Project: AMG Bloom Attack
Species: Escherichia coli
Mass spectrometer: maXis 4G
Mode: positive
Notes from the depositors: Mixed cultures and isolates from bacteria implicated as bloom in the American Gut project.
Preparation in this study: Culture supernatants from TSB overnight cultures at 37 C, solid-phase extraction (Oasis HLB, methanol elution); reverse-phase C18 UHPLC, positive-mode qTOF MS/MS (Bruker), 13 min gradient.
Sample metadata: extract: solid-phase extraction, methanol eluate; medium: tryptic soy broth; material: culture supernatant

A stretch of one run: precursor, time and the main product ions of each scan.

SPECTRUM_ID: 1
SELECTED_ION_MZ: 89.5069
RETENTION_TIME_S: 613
#m/z|Abundance %
87.0033|100.0
77.9995|11.4
86.0063|5.0
88.0007|2.5
87.1017|1.6
82.9973|1.6
77.0016|1.3
//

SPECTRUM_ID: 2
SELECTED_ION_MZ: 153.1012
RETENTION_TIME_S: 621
#m/z|Abundance %
153.1016|100.0
113.9617|16.2
135.0873|14.0
110.0609|13.5
148.9762|11.6
123.0920|11.3
131.9718|10.9
142.0353|7.8
110.0817|7.6
91.9526|7.3
97.0059|7.1
121.0760|7.1
132.9710|6.9
99.9427|6.7
//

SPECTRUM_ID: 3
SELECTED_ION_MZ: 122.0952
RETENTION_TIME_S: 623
#m/z|Abundance %
105.0682|100.0
122.0977|21.6
120.0371|9.5
79.0517|8.1
105.9323|7.6
98.9863|7.3
90.9440|6.8
106.0662|6.8
117.9604|6.8
113.9654|6.5
108.9559|5.7
107.9463|4.9
//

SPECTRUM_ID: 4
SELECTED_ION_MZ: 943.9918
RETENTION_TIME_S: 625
#m/z|Abundance %
943.9863|100.0
152.0638|15.9
597.4691|13.6
329.9183|12.8
375.6892|12.8
496.2688|12.8
439.1800|12.4
337.7224|12.0
796.3718|11.6
380.4391|11.2
777.4640|11.2
847.0814|11.2
535.6862|10.9
581.3475|10.9
//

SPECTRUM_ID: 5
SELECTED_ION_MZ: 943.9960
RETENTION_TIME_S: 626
#m/z|Abundance %
943.9904|100.0
920.3950|11.7
211.1546|9.2
429.5194|8.9
589.2829|8.9
544.4043|8.7
585.1365|8.7
754.3796|8.7
85.1012|8.4
94.0820|8.4
251.9182|8.4
249.9010|8.1
784.1711|8.1
420.9590|7.9
//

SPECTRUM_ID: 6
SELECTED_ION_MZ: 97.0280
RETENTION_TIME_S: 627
#m/z|Abundance %
87.0043|100.0
95.0120|37.4
78.0013|16.2
86.0066|13.6
//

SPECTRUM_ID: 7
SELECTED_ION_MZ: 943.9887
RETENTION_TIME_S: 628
#m/z|Abundance %
943.9952|100.0
567.8228|11.6
257.9301|10.4
810.0906|8.8
593.6993|8.5
618.9051|8.5
612.0828|8.2
629.8125|7.9
704.1913|7.9
449.8419|7.3
684.8796|7.0
720.5075|7.0
393.2116|6.4
921.4932|6.4
//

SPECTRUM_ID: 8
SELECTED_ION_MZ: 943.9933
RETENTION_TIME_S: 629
#m/z|Abundance %
943.9924|100.0
678.6296|11.8
640.4391|11.1
600.3420|9.8
785.2277|8.7
463.6882|8.0
718.3388|8.0
702.0290|7.5
365.7693|7.2
795.2885|7.2
375.7309|6.9
529.6988|6.9
643.7282|6.9
530.2796|6.7
//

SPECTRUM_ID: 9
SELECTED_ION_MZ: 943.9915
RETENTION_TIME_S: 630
#m/z|Abundance %
943.9918|100.0
643.3817|14.1
296.9507|13.2
832.6138|12.0
822.4319|11.3
799.8425|10.7
568.2457|10.1
713.9158|10.1
514.3123|9.7
167.0299|9.4
550.7061|8.8
115.0338|8.5
429.7574|8.5
422.3205|8.2
//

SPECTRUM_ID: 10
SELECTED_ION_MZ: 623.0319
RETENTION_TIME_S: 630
#m/z|Abundance %
540.0076|100.0
623.0305|98.2
267.9391|69.9
455.9842|54.3
393.9693|53.1
245.9337|44.0
475.9929|38.1
186.9626|37.5
243.9412|36.9
247.9304|36.6
331.9546|36.0
246.9255|35.4
269.9372|30.7
289.9505|27.4
//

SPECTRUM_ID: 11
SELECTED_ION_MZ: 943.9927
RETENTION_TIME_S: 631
#m/z|Abundance %
943.9865|100.0
236.0113|14.5
680.3566|13.0
391.9124|12.0
701.3077|12.0
269.0650|11.2
594.6760|11.2
858.7307|11.2
223.0907|10.9
564.2845|10.9
668.6045|10.9
740.5555|10.9
794.1238|10.9
368.7119|9.8
//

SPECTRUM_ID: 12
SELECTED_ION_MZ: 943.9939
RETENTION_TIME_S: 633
#m/z|Abundance %
943.9827|100.0
532.5408|11.7
526.8728|10.0
803.1323|10.0
366.4277|9.6
392.1915|9.6
634.8305|9.6
152.0509|9.3
563.1144|8.9
305.0305|8.6
451.7629|8.6
756.0585|8.6
880.7405|8.6
612.9638|8.2
//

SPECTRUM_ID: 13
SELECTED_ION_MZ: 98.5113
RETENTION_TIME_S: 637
#m/z|Abundance %
96.0076|100.0
87.0038|80.4
95.0095|14.8
78.0015|8.7
90.9451|7.7
88.0216|7.3
97.0064|7.3
90.0088|5.7
86.0173|5.3
87.0473|4.9
93.9060|2.4
//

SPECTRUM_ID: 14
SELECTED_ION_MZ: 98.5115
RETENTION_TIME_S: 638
#m/z|Abundance %
87.0030|100.0
96.0084|78.4
97.0083|12.4
95.0075|10.4
86.0062|7.7
91.9442|6.8
77.9970|6.3
//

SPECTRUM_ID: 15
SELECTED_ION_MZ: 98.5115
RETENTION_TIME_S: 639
#m/z|Abundance %
96.0093|100.0
87.0029|84.1
88.0217|26.3
95.0110|7.8
96.1001|3.6
//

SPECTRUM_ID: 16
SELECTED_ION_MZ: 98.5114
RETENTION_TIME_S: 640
#m/z|Abundance %
87.0035|100.0
96.0097|91.8
95.0114|27.6
88.0165|8.2
86.0100|6.8
90.9484|5.7
//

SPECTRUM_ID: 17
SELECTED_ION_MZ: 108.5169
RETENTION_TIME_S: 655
#m/z|Abundance %
87.0034|100.0
96.0080|53.5
77.9975|22.7
97.9508|14.1
86.9227|10.2
97.0084|9.4
87.0598|5.5
//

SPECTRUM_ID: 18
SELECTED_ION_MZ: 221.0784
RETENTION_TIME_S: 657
#m/z|Abundance %
221.0780|100.0
116.0482|11.6
155.9307|11.3
131.0054|11.0
180.9890|10.3
163.0830|9.9
127.8856|9.2
207.1329|8.6
147.0329|8.2
181.0275|7.5
192.9907|7.5
133.0464|7.2
175.9581|7.2
202.9614|6.8
//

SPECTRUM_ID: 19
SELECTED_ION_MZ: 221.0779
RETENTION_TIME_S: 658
#m/z|Abundance %
221.0791|100.0
199.9690|17.7
181.0009|12.1
177.0146|10.9
176.9894|10.6
178.9207|10.2
113.0149|9.1
106.0356|8.7
153.0149|8.7
185.1295|7.9
101.0025|7.2
214.9211|6.8
//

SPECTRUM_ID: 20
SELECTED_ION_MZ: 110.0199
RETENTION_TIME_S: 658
#m/z|Abundance %
87.0033|100.0
96.0095|74.4
99.0156|18.7
88.0025|14.2
77.9967|11.2
90.9469|10.1
98.0132|9.2
100.0321|7.5
105.0151|7.3
106.0289|6.0
86.0006|4.9
89.9467|4.5
106.9057|3.0
//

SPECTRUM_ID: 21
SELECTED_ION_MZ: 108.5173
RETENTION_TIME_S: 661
#m/z|Abundance %
87.0031|100.0
96.0077|76.0
86.0026|14.0
105.0150|12.3
91.0613|10.1
//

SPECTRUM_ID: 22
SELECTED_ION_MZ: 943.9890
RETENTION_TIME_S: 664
#m/z|Abundance %
943.9958|100.0
235.1116|14.2
708.8151|12.5
538.7729|11.8
505.1088|11.1
667.8410|10.4
552.2999|10.1
611.3508|9.7
712.6193|9.7
784.0300|9.7
711.9604|9.4
80.9388|9.0
247.9307|9.0
527.7928|9.0
//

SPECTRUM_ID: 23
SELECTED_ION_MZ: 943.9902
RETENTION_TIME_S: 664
#m/z|Abundance %
943.9952|100.0
338.8107|16.8
671.9810|15.8
749.6052|12.9
794.6226|11.8
735.8333|11.5
524.1060|11.1
85.0270|10.4
759.2607|10.4
639.8580|10.0
560.0734|9.7
557.7368|9.3
527.0115|9.0
757.8312|9.0
//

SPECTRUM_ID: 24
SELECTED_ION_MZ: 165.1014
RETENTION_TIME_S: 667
#m/z|Abundance %
165.1039|100.0
124.0931|14.8
122.0823|11.7
162.9911|10.2
83.0472|9.9
109.0544|9.2
146.9398|8.8
133.0464|8.5
159.9893|8.5
136.9455|8.1
147.0993|8.1
84.9614|7.8
143.9970|7.8
124.0145|7.4
//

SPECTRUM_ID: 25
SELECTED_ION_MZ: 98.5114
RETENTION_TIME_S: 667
#m/z|Abundance %
96.0098|100.0
87.0028|30.0
79.0467|13.1
95.0079|9.4
//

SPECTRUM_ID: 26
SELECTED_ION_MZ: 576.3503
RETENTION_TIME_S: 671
#m/z|Abundance %
576.3549|100.0
326.2092|66.3
110.0734|59.4
251.1512|55.7
461.2846|46.2
223.1568|45.0
178.1374|35.1
211.1442|24.7
183.1500|18.0
224.1490|10.4
138.0605|10.2
553.5057|9.5
233.1377|9.0
327.2122|9.0
//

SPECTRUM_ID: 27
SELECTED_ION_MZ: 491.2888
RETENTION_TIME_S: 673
#m/z|Abundance %
229.1516|100.0
136.0778|22.2
235.1434|20.3
231.1617|11.7
381.9824|11.4
116.0719|10.8
457.1753|10.1
198.0341|9.8
263.2561|9.8
318.0907|9.8
330.9347|9.8
152.0603|9.5
279.1968|9.5
408.7172|9.2
//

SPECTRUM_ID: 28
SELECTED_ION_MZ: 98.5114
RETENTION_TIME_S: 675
#m/z|Abundance %
96.0086|100.0
87.0043|62.2
96.8982|11.0
77.9918|9.6
//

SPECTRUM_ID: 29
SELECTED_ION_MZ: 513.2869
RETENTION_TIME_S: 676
#m/z|Abundance %
245.1119|100.0
120.0820|58.1
456.2620|28.3
171.1470|24.9
414.7175|22.4
319.0419|20.5
404.3782|20.5
278.1676|19.0
313.2320|17.6
263.1355|16.6
396.1772|16.1
342.1846|15.6
317.0174|15.1
250.8934|14.6
//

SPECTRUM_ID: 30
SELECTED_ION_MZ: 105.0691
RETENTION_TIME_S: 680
#m/z|Abundance %
105.0699|100.0
79.0569|15.2
95.0378|11.4
//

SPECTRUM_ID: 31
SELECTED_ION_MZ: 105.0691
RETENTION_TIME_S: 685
#m/z|Abundance %
105.0691|100.0
79.0521|12.9
93.0175|10.3
//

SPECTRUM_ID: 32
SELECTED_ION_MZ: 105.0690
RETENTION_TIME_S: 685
#m/z|Abundance %
105.0689|100.0
79.0542|21.6
87.0025|12.3
76.9223|8.9
93.0177|8.2
//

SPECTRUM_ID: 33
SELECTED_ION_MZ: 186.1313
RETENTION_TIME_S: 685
#m/z|Abundance %
163.1169|100.0
181.1262|29.0
127.0948|17.9
84.9626|16.7
145.1000|13.5
116.9262|12.7
157.1368|12.7
145.9279|11.9
164.9909|11.9
134.9519|10.7
167.0514|10.3
112.0979|9.1
130.9368|9.1
100.0603|8.7
//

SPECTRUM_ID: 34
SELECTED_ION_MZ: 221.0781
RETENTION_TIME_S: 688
#m/z|Abundance %
221.0787|100.0
209.8927|12.0
209.1627|11.6
140.9627|10.2
169.0437|8.3
//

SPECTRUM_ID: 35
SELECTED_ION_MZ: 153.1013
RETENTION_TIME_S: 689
#m/z|Abundance %
153.1011|100.0
135.0936|31.4
110.0592|19.3
141.0239|8.5
142.0345|7.8
124.0818|6.7
84.9554|6.5
122.0839|6.3
95.0678|5.8
94.0627|5.6
96.0789|5.2
113.9627|4.9
131.9673|4.5
110.0793|4.0
//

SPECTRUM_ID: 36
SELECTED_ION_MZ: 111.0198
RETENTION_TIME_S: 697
#m/z|Abundance %
87.0025|100.0
97.0076|83.4
106.0141|68.2
96.0097|67.9
88.0042|28.7
90.0099|24.6
107.0068|14.3
89.0030|13.5
98.0070|10.0
79.0842|9.7
109.0375|9.7
79.0175|8.3
87.1062|7.7
92.9007|5.7
//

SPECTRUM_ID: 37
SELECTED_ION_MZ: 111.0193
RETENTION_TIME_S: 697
#m/z|Abundance %
96.0089|100.0
87.0030|91.7
97.0082|67.8
106.0137|48.1
105.0124|34.3
98.0032|27.2
99.0135|19.1
88.0019|18.2
109.0185|13.4
84.0157|12.2
79.9957|9.3
77.9960|8.7
95.9834|7.8
100.0098|7.5
//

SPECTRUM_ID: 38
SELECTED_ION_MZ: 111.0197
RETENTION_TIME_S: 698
#m/z|Abundance %
97.0091|100.0
106.0157|49.9
96.0089|40.2
87.0018|26.7
99.0113|24.5
88.0060|17.1
89.0039|14.3
97.0309|13.8
98.0063|13.8
109.0219|11.8
107.0099|11.3
90.9460|10.7
79.9934|8.5
100.0099|8.5
//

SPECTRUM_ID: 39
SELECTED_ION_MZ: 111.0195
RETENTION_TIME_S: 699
#m/z|Abundance %
106.0147|100.0
87.0032|79.2
97.0088|65.7
96.0076|41.9
107.0120|28.9
88.0027|20.8
109.0179|20.8
99.0138|17.5
98.0062|13.9
100.0289|13.3
79.0193|8.7
96.0725|8.4
102.9556|7.8
88.0220|5.7
//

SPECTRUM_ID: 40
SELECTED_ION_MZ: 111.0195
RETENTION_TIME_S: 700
#m/z|Abundance %
97.0083|100.0
106.0141|96.4
87.0035|46.1
88.0038|41.6
96.0085|32.6
98.0063|18.1
99.0117|15.5
105.0122|10.6
109.0214|10.0
98.8889|6.8
101.9490|5.5
97.0772|5.2
//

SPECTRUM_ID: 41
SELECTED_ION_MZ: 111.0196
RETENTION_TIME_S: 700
#m/z|Abundance %
106.0150|100.0
97.0113|72.5
96.0091|52.0
98.0054|49.6
87.0028|44.9
99.0130|39.0
88.0036|31.5
89.0034|17.3
88.0257|12.6
109.0065|10.6
101.0094|8.3
//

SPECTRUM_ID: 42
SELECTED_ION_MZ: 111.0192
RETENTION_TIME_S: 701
#m/z|Abundance %
97.0093|100.0
106.0146|62.3
88.0034|37.7
105.0173|17.6
102.9567|11.9
99.0134|11.3
109.0204|10.6
98.0101|9.9
87.0033|7.6
96.0121|7.0
//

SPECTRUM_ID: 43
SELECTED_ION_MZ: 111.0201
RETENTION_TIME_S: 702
#m/z|Abundance %
97.0091|100.0
87.0030|34.4
100.0116|25.0
106.0173|21.8
88.0009|18.1
96.0073|15.3
107.0088|14.1
78.9968|10.2
98.0056|8.9
88.0234|8.7
89.0063|7.4
92.0485|7.2
83.9954|6.9
105.0144|5.9
//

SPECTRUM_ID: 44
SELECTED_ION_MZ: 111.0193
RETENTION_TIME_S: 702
#m/z|Abundance %
97.0086|100.0
106.0141|74.8
88.0034|68.4
87.0033|46.0
96.0100|25.9
98.0049|21.2
99.0103|21.2
88.9973|16.9
88.0230|12.2
92.9456|9.4
107.0126|7.9
106.1263|4.0
//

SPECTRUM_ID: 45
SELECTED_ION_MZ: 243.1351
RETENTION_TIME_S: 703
#m/z|Abundance %
243.1349|100.0
168.0038|10.8
84.0398|7.3
173.0699|7.3
201.9756|7.3
225.1611|7.3
184.0972|5.9
211.0618|5.9
189.1243|5.6
115.0325|5.2
241.2148|4.2
//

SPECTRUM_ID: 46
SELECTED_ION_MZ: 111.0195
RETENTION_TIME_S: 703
#m/z|Abundance %
106.0131|100.0
88.0022|83.3
97.0085|71.9
96.0079|54.4
105.9928|50.0
99.0122|33.3
101.0082|30.7
95.9420|29.8
88.9996|26.3
104.9510|18.4
96.0987|14.0
87.0021|9.6
//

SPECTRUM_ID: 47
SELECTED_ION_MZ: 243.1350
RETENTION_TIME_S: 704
#m/z|Abundance %
243.1357|100.0
115.0345|8.0
214.1107|7.1
180.9662|6.8
202.9948|6.6
133.1167|6.3
226.2126|6.0
181.0919|5.7
135.0399|5.4
126.0776|5.1
120.0791|4.8
213.8787|4.6
225.1562|4.6
238.8612|4.6
//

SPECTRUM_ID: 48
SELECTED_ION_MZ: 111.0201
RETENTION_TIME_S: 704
#m/z|Abundance %
106.0155|100.0
97.0086|95.8
88.0036|51.8
87.0023|32.0
109.0168|22.0
96.0105|16.2
96.9909|13.6
107.0081|12.9
98.0061|8.1
109.0961|5.5
78.9921|3.9
//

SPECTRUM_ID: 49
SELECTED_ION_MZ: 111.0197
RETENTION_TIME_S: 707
#m/z|Abundance %
97.0086|100.0
106.0141|59.0
78.9978|18.9
88.0036|18.9
109.0165|16.8
98.0068|11.4
105.9801|7.7
86.9963|7.0
100.1316|7.0
100.0123|6.8
107.0123|5.4
94.0866|3.5
//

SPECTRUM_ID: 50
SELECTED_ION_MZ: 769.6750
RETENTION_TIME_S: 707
#m/z|Abundance %
769.6747|100.0
229.0017|52.9
213.0056|34.8
197.0117|28.0
247.0123|24.5
214.9841|22.7
180.9807|19.2
194.9923|17.5
178.9988|12.5
196.9751|11.4
198.9899|9.2
230.0094|8.8
195.9972|8.4
211.9883|8.3
//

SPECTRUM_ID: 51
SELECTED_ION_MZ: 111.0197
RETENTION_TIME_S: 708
#m/z|Abundance %
97.0099|100.0
106.0138|64.6
88.0036|41.4
100.0094|28.0
109.0145|24.3
98.0058|14.3
78.9998|9.7
89.0028|8.9
88.0212|6.6
76.9276|6.3
87.0019|4.0
//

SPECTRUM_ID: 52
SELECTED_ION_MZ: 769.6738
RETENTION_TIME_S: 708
#m/z|Abundance %
769.6778|100.0
228.9997|30.9
214.9853|23.4
213.0058|20.9
194.9963|20.1
197.0122|19.7
198.9924|19.0
180.9764|14.8
247.0164|13.1
179.0006|13.0
214.0072|9.9
217.0014|9.1
232.9985|7.6
178.9616|7.5
//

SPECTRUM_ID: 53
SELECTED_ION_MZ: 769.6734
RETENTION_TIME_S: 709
#m/z|Abundance %
769.6728|100.0
213.0079|27.4
229.0021|25.2
197.0103|22.5
194.9977|18.5
179.0025|16.2
214.9854|13.4
198.9910|12.9
180.9799|11.8
196.9767|11.1
247.0105|10.6
210.9920|10.2
214.0019|7.3
232.9930|6.0
//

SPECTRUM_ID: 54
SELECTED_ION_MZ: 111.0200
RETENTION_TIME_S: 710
#m/z|Abundance %
97.0093|100.0
106.0147|65.3
88.0008|33.6
87.0048|19.7
101.0083|11.3
98.0058|9.4
100.0118|7.3
109.0198|6.0
88.0347|5.6
96.0082|5.6
105.0143|5.6
107.0119|5.6
//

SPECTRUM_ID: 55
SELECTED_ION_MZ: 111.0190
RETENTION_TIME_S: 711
#m/z|Abundance %
97.0081|100.0
106.0143|37.8
88.0042|18.0
87.0036|16.5
98.0074|11.2
100.0225|9.4
83.9951|4.7
//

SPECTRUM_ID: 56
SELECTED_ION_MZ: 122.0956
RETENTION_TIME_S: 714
#m/z|Abundance %
105.0683|100.0
122.0962|27.1
79.0538|9.8
103.0553|6.4
106.0708|3.4
//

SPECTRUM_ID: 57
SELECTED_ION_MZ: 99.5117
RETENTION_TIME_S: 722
#m/z|Abundance %
97.0086|100.0
98.0058|27.5
88.0017|25.4
89.0024|12.2
96.0038|10.8
78.9983|8.5
//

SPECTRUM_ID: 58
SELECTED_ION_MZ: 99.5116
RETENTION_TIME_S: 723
#m/z|Abundance %
97.0088|100.0
88.0023|23.3
98.0056|17.3
87.9878|9.2
88.9972|9.2
78.9967|5.2
74.9353|3.7
//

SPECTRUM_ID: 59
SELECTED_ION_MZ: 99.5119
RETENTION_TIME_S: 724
#m/z|Abundance %
97.0093|100.0
88.0032|66.4
96.0086|27.3
98.0079|23.2
88.0280|14.6
87.9825|14.1
74.9424|13.2
87.1089|13.2
87.0028|12.7
78.9971|12.3
89.0037|11.4
//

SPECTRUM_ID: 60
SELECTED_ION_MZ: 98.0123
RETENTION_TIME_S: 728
#m/z|Abundance %
88.0034|100.0
98.0121|43.3
78.9979|30.6
96.0076|20.7
92.9487|16.2
//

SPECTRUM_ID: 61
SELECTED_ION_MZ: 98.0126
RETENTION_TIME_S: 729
#m/z|Abundance %
96.0055|100.0
88.0055|98.2
98.0123|93.2
87.0041|57.6
79.0003|54.2
//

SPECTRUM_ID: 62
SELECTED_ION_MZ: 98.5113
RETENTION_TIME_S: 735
#m/z|Abundance %
87.0028|100.0
96.0094|48.0
97.0083|24.1
88.0231|11.2
79.0175|7.2
95.0097|6.9
77.9986|6.6
88.0000|6.3
//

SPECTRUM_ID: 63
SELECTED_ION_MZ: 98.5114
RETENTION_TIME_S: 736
#m/z|Abundance %
96.0091|100.0
87.0039|75.7
97.0088|15.8
88.0234|13.5
96.9845|9.5
95.0111|6.5
81.9519|3.0
//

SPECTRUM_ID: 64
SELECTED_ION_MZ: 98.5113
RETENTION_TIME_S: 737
#m/z|Abundance %
96.0077|100.0
87.0036|51.5
90.9461|15.3
86.0050|11.7
88.0240|8.5
77.9977|7.2
//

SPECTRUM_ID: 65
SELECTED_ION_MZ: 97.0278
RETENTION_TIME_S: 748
#m/z|Abundance %
87.0039|100.0
77.9956|11.6
97.0274|4.4
//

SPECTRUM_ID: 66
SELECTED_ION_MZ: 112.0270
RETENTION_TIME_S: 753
#m/z|Abundance %
93.0202|100.0
106.0139|59.5
112.0304|52.2
97.0097|46.1
99.0197|45.8
107.0121|39.8
97.0271|36.1
90.9489|30.4
88.0048|27.4
90.0152|27.1
109.0169|25.1
98.0061|23.4
84.0135|17.1
97.0860|13.7
//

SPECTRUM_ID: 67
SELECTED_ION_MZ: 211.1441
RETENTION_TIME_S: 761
#m/z|Abundance %
211.1452|100.0
86.0952|12.6
183.1451|7.9
155.1544|6.5
209.0740|5.7
162.9719|5.2
114.0918|5.0
186.9818|5.0
193.1271|4.9
131.9309|4.5
197.1190|4.5
88.9084|4.4
92.8972|3.7
155.0798|3.6
//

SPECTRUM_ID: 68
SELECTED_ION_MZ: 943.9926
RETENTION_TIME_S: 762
#m/z|Abundance %
943.9874|100.0
535.5190|16.4
666.4890|14.6
477.9298|13.9
412.9646|12.5
492.2172|12.5
354.7827|12.1
424.7260|12.1
549.7943|12.1
211.1402|11.8
418.7584|11.4
620.3224|11.1
769.2938|11.1
705.9847|10.7
//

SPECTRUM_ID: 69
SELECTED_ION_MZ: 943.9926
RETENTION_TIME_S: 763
#m/z|Abundance %
943.9855|100.0
882.8169|18.6
314.1642|16.1
220.0519|15.1
444.4536|15.1
446.8422|15.1
583.9174|15.1
657.7516|14.6
765.9698|14.6
245.1318|14.1
372.7943|14.1
646.6422|14.1
704.9559|14.1
214.1311|13.6
//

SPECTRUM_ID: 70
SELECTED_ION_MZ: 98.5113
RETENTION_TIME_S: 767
#m/z|Abundance %
96.0070|100.0
87.0032|52.8
88.0219|22.8
86.0092|16.9
95.0090|12.4
74.9353|6.8
//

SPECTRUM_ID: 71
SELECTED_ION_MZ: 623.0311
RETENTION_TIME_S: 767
#m/z|Abundance %
245.9376|100.0
623.0291|87.4
331.9565|77.9
393.9733|56.9
558.0181|54.9
241.9420|43.5
204.9726|41.9
212.9152|41.9
413.9728|41.5
351.9615|39.9
246.9193|38.0
269.9356|36.0
455.9901|35.6
475.9969|34.0
//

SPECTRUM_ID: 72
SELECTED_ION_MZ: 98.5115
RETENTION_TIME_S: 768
#m/z|Abundance %
87.0034|100.0
96.0094|70.0
88.0244|17.7
95.0298|17.7
88.9484|9.1
79.0172|7.0
//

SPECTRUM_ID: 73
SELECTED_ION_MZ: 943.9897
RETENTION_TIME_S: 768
#m/z|Abundance %
943.9924|100.0
514.7905|15.8
682.8011|15.8
518.6125|15.4
488.9290|14.5
589.3854|14.5
503.7445|14.0
549.3555|14.0
366.4491|13.6
825.8618|13.1
702.9456|12.7
480.7843|12.2
132.9841|11.8
226.9435|11.8
//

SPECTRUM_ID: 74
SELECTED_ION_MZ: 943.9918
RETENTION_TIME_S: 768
#m/z|Abundance %
943.9830|100.0
756.1055|14.3
691.6475|13.9
672.0797|13.5
674.7324|13.5
498.8777|13.1
344.8279|12.2
714.2664|12.2
115.0381|11.8
550.4579|11.8
333.8553|11.4
577.3314|11.4
635.8124|11.4
140.8986|11.0
//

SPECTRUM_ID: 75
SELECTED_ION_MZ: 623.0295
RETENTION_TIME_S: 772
#m/z|Abundance %
623.0294|100.0
540.0083|87.8
245.9375|57.2
243.9431|56.3
477.9881|42.5
331.9504|33.8
309.9504|30.9
246.9222|29.2
475.9918|28.9
247.9327|28.6
274.9327|25.4
241.9416|23.1
351.9625|21.1
204.9691|19.6
//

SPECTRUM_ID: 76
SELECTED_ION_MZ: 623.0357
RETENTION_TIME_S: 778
#m/z|Abundance %
623.0286|100.0
540.0035|72.0
455.9846|61.3
243.9448|55.1
477.9839|51.4
247.9320|51.0
245.9376|50.6
290.9307|48.5
289.9432|48.1
182.9689|46.5
413.9756|42.8
225.9296|42.0
393.9722|38.7
267.9402|38.3
//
